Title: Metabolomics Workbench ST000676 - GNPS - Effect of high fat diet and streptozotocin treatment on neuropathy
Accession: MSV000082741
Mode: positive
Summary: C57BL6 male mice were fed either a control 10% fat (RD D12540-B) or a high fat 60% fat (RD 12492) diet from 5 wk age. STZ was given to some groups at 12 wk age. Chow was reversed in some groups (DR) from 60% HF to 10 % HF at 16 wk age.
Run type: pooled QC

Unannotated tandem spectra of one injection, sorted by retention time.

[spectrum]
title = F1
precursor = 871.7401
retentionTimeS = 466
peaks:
ion 813.683: 10000
ion 871.734: 1552
ion 184.072: 1422
ion 812.563: 330

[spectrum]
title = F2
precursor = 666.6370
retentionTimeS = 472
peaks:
ion 666.627: 10000
ion 311.292: 2781
ion 610.385: 891
ion 553.336: 869
ion 554.323: 684
ion 497.265: 549
ion 649.396: 439
ion 610.414: 356
ion 441.226: 155
ion 329.082: 134
ion 631.508: 124
ion 552.324: 116
ion 498.284: 82

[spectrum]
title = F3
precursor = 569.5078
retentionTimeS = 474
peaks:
ion 551.504: 10000
ion 313.276: 3330
ion 59.060: 317

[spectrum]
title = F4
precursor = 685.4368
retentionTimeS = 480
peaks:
ion 685.437: 10000
ion 430.088: 3732
ion 429.091: 2345
ion 341.017: 2197
ion 342.019: 2169
ion 355.071: 1119
ion 356.071: 1110
ion 221.083: 777
ion 222.087: 554
ion 207.033: 537
ion 282.056: 526
ion 281.054: 512
ion 268.002: 427
ion 490.058: 419

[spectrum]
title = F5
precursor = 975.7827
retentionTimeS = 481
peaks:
ion 975.789: 10000
ion 801.680: 6846
ion 184.073: 1134
ion 957.734: 213
ion 802.688: 146

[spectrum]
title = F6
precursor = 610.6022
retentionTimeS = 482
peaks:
ion 575.517: 10000
ion 610.594: 6069
ion 337.277: 2444
ion 593.509: 1996
ion 339.283: 1132
ion 575.493: 983
ion 575.460: 491
ion 557.551: 483
ion 337.267: 376
ion 59.066: 315

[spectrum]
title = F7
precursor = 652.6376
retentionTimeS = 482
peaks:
ion 652.630: 10000
ion 355.282: 5602
ion 379.285: 3510
ion 575.502: 2042
ion 617.541: 1613
ion 407.318: 1101
ion 435.339: 947
ion 547.478: 891
ion 519.428: 857
ion 381.296: 739
ion 435.362: 713
ion 634.591: 647
ion 355.313: 636
ion 263.235: 625

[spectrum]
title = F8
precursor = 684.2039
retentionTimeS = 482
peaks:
ion 684.202: 10000
ion 429.087: 2311
ion 341.016: 1553
ion 355.071: 850
ion 221.083: 369
ion 281.053: 327
ion 207.031: 233
ion 400.981: 214
ion 266.996: 197
ion 147.064: 132
ion 324.985: 102
ion 415.033: 59
ion 651.149: 57
ion 326.962: 52

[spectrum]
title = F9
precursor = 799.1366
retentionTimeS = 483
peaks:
ion 780.669: 10000
ion 780.719: 10000
ion 184.076: 7287
ion 391.289: 6374
ion 618.632: 5342
ion 618.602: 1780
ion 391.275: 1416
ion 264.265: 1164

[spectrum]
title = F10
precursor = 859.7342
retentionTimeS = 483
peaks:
ion 801.690: 10000
ion 859.734: 3289
ion 184.073: 1670
ion 823.686: 418
ion 800.526: 220

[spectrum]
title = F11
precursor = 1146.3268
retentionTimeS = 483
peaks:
ion 1146.324: 10000
ion 355.066: 1378
ion 429.080: 1216
ion 445.112: 926
ion 371.100: 889
ion 503.099: 842
ion 341.015: 789
ion 1111.267: 607
ion 281.050: 354
ion 297.084: 314
ion 1111.298: 293
ion 519.127: 233
ion 651.151: 232
ion 1111.234: 228

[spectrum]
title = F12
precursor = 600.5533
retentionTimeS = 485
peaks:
ion 565.517: 10000
ion 313.270: 3341
ion 327.293: 3066
ion 583.462: 767
ion 383.309: 622
ion 264.270: 559
ion 295.235: 455
ion 583.509: 448
ion 411.361: 430
ion 583.534: 384
ion 327.313: 383
ion 383.330: 259
ion 518.325: 241
ion 170.118: 207
